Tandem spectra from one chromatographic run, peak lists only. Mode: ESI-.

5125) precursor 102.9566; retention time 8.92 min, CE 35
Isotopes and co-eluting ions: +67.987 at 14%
53.209/72
53.461/87
56.792/69
62.282/75
62.632/71
66.096/79
77.253/73
77.921/100
78.153/80
80.715/74
83.569/90
87.009/82

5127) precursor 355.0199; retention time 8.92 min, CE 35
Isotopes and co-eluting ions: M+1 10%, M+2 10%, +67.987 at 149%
61.988/14
92.917/7
92.995/9
112.985/9
116.995/11
128.033/7
130.992/11
150.946/9
154.992/20
172.976/9
190.992/45
191.057/8
204.989/100
210.999/78
220.984/12
224.996/15
231.005/66
242.986/11
248.979/14
251.011/32
268.985/9
270.981/27
288.992/10

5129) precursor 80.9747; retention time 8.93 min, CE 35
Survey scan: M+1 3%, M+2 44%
60.747/100
75.541/83

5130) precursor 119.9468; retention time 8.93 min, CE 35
61.988/100
72.952/6
73.764/6
74.954/6
84.217/6

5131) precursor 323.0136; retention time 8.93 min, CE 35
61.988/50
92.995/14
107.967/7
119.947/40
142.992/13
154.992/10
178.992/35
192.989/100
194.863/7
198.999/41
214.994/7
216.989/21
219.005/26
222.982/9
242.988/8
254.986/9
256.986/7
258.981/11
262.993/8
282.982/15

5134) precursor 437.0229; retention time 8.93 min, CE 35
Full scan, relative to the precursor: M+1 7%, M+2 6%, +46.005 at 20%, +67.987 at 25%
53.034/6
61.988/30
72.979/7
79.069/7
82.898/8
146.961/13
149.977/9
149.991/12
150.005/8
150.011/9
164.927/43
174.956/21
190.994/8
204.988/8
216.989/22
223.000/9
232.915/11
252.989/75
266.986/42
272.996/100
293.002/67
294.005/7
304.983/15
313.008/35
324.095/8
332.979/13
333.014/13

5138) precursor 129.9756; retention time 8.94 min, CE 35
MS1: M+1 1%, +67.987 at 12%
55.272/1
61.988/100

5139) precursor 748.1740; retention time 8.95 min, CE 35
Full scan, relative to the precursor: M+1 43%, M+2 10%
61.988/1
134.024/5
134.167/1
146.115/1
281.249/1
310.030/1
317.211/1
383.835/1
423.996/1
445.100/1
448.994/1
485.095/6
510.089/1
511.107/1
529.120/3
550.504/1
581.120/1
602.117/2
620.127/13
621.113/2
642.150/1
660.159/5
664.153/3
691.114/2
703.150/2
704.147/55
705.147/2
748.174/100

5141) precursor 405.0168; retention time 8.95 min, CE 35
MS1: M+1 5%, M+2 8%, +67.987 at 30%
61.988/17
62.966/4
92.995/8
110.865/4
123.093/4
128.973/4
173.974/4
182.814/4
190.992/6
191.157/4
192.989/8
199.909/4
204.989/7
240.989/100
241.993/4
254.986/28
256.984/6
260.995/72
276.226/5
281.002/79
282.005/5
301.008/27
304.985/8
311.204/4
320.978/8
321.014/7
324.990/7

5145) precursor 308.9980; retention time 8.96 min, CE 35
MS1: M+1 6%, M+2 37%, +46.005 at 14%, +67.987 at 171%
61.956/5
97.095/4
104.954/26
116.996/5
118.980/4
154.992/6
185.860/4
204.989/100
224.996/32
245.001/6
300.012/4

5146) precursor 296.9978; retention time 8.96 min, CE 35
68.995/26
92.928/30
92.995/10
94.995/34
102.957/11
112.985/17
132.981/7
142.992/7
160.976/10
170.907/7
183.012/100
184.020/11
190.000/7
222.098/7
256.983/9

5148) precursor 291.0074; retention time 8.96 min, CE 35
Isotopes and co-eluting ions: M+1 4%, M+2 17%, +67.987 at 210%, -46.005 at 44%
68.995/10
89.097/7
92.995/10
116.995/33
154.992/7
166.992/53
186.999/100
204.989/17
207.005/27
210.983/11
230.989/8
250.994/8
260.866/7
263.131/7
270.982/19

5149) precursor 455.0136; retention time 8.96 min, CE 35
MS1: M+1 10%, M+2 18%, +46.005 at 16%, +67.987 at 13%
52.924/4
61.988/10
78.090/4
103.007/5
112.985/8
123.112/5
182.896/4
205.805/5
206.942/5
214.993/6
224.022/5
240.989/16
260.997/5
286.992/4
290.986/100
291.990/6
304.982/5
310.993/55
330.999/32
332.979/5
351.005/16

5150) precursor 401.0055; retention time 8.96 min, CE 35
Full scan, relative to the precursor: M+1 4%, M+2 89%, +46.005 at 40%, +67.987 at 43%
61.988/100
106.857/9
112.985/36
129.975/83
137.953/10
153.900/13
190.993/19
210.999/18
220.985/10
226.992/12
228.989/32
231.005/18
237.015/23
246.999/11
248.996/29
256.984/54
257.020/13
266.985/13
276.991/60
294.980/12
296.997/28
317.003/22
377.198/11

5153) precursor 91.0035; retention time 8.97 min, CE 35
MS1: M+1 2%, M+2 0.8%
52.585/100
53.641/87
54.807/86

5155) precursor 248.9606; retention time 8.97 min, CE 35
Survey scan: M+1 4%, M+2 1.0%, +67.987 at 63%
89.038/2
92.919/9
112.985/100
136.909/6
142.938/3
169.899/2

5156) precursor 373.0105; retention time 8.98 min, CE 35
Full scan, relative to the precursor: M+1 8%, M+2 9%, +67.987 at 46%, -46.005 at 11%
60.918/3
61.988/5
92.996/4
120.128/3
130.992/6
146.961/5
159.979/4
161.087/4
168.829/4
174.956/9
178.992/10
198.998/4
206.988/4
214.819/4
216.990/4
228.989/100
242.986/23
247.000/6
248.995/77
266.986/5
269.002/46
272.181/3
289.008/13
292.986/6

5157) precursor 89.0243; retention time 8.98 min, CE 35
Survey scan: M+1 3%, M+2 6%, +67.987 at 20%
56.946/14
65.917/15
76.011/18
89.024/100

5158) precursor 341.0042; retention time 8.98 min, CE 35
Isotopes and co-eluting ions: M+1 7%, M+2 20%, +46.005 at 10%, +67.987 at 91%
61.988/19
62.922/5
76.942/6
87.025/5
92.995/5
103.911/5
142.951/5
166.130/5
204.989/7
216.989/100
232.984/6
236.996/89
254.986/7
257.002/26
280.986/10
300.991/5
311.789/7

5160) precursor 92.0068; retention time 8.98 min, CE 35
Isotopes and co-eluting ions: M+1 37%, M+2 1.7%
51.740/79
56.838/82
56.844/100
56.985/86
59.274/81
63.336/89
65.977/88
66.840/70
75.105/72
77.286/71
78.582/80

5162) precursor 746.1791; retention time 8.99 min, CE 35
61.988/12
78.075/8
100.012/9
116.064/7
142.982/8
152.996/12
253.217/100
254.220/31
281.249/37
283.131/10
353.214/9
366.934/9
618.135/9
702.152/32
746.180/61

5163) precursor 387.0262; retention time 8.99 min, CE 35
61.988/32
68.995/11
92.996/9
94.917/11
112.985/9
116.995/10
136.894/13
138.906/13
154.992/14
166.992/8
179.056/9
202.992/32
204.989/10
216.989/100
222.998/66
232.984/16
236.996/27
239.210/8
243.005/65
254.986/26
263.012/44
280.986/9
282.981/70
283.018/19
302.987/21
303.024/13
306.979/9
341.109/9

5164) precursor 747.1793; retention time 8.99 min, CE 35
59.954/11
61.988/18
87.993/11
92.074/12
117.083/11
119.947/11
129.975/11
143.956/11
253.217/49
254.221/22
281.248/25
282.253/11
312.319/14
371.119/12
703.151/56
704.150/34
747.178/100

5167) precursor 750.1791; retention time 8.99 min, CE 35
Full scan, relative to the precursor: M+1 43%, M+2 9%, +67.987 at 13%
61.988/26
99.092/8
103.957/9
129.071/9
173.817/10
182.998/9
238.826/9
257.190/13
343.000/10
420.967/10
493.915/10
516.338/10
705.148/14
706.150/39
750.176/100

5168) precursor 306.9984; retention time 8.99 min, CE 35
61.988/5
98.922/5
102.957/100
112.985/15
116.995/8
154.992/13
160.003/5
178.992/12
196.984/5
198.998/9
206.987/7
216.989/13
222.999/6
226.993/9
241.210/5
246.999/8
266.986/42
286.993/8

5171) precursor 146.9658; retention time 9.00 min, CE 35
61.988/100

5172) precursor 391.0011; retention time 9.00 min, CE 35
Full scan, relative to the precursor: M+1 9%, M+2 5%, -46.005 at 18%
61.988/8
84.022/1
102.956/2
116.995/3
119.946/6
129.975/2
140.923/1
182.987/2
202.864/1
202.879/1
216.989/21
244.984/4
253.150/2
264.990/5
266.986/100
267.989/3
284.997/1
286.992/40
306.999/11
322.116/1
330.981/3
351.065/1

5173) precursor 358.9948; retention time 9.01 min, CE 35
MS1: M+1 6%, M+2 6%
61.988/7
63.883/2
68.995/3
92.995/14
115.144/2
140.031/2
174.956/2
177.093/2
204.989/11
232.984/5
252.990/2
254.986/100
270.982/2
272.932/2
274.992/17
294.999/4
298.976/3
300.976/2
318.981/2

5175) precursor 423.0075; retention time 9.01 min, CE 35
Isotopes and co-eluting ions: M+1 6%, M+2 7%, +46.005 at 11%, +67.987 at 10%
52.039/2
61.988/12
92.108/3
149.060/3
150.947/3
206.989/4
228.989/12
234.252/3
248.995/14
254.988/3
256.984/4
260.764/2
274.933/3
278.986/100
279.989/3
284.347/3
298.992/60
299.995/3
318.999/24
323.342/3
339.005/5
342.982/5

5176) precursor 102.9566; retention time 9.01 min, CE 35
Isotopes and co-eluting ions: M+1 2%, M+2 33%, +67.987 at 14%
61.785/87
80.425/86
81.852/86
88.055/92
95.628/100

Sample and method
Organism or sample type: Vibrio cholerae
Mass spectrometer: Thermo Fusion Orbitrap
Study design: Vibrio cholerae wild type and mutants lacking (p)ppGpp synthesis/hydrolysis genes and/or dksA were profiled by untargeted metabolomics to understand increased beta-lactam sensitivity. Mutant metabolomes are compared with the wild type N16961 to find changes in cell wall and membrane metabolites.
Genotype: wild type
Strain: N16961 background
Material: bacterial cells
Method: rp neg
Dataset: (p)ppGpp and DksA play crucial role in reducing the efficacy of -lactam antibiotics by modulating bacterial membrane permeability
